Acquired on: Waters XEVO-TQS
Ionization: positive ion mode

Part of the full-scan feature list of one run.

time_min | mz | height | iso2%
6.32 | 182.286 | 5.3e7 | -
6.32 | 182.350 | 5.0e7 | -
6.32 | 181.966 | 4.8e7 | -
6.32 | 182.222 | 4.7e7 | -
6.32 | 182.094 | 4.7e7 | -
6.32 | 182.158 | 4.6e7 | -
6.32 | 181.838 | 4.5e7 | -
6.32 | 182.414 | 4.4e7 | -
6.32 | 181.902 | 4.4e7 | -
6.32 | 182.030 | 4.2e7 | -
6.32 | 182.478 | 3.8e7 | -
6.32 | 181.774 | 3.4e7 | -
6.32 | 182.542 | 2.7e7 | -
6.32 | 181.710 | 2.7e7 | -
6.72 | 110.691 | 2.2e7 | -
6.73 | 110.755 | 2.5e7 | -
6.75 | 110.947 | 3.2e7 | -
6.80 | 110.883 | 2.8e7 | -
6.85 | 111.203 | 3.3e7 | -
6.85 | 111.075 | 3.2e7 | -
6.85 | 111.139 | 3.1e7 | -
6.85 | 110.819 | 2.7e7 | -
6.87 | 111.331 | 2.4e7 | -
6.92 | 111.011 | 3.2e7 | -
6.92 | 111.267 | 2.8e7 | -
6.97 | 98.908 | 3.9e7 | -
6.97 | 99.164 | 3.9e7 | -
6.98 | 99.100 | 4.4e7 | -
6.98 | 98.844 | 3.9e7 | -
6.98 | 98.715 | 3.5e7 | -
6.98 | 98.587 | 2.9e7 | -
6.98 | 99.292 | 2.2e7 | -
7.00 | 98.972 | 3.9e7 | -
7.00 | 99.228 | 3.3e7 | -
7.00 | 98.523 | 2.6e7 | -
7.02 | 99.036 | 4.1e7 | -
7.02 | 98.779 | 3.6e7 | -
7.03 | 98.651 | 3.2e7 | -
7.12 | 58.945 | 4.8e7 | -
7.12 | 58.625 | 3.1e7 | -
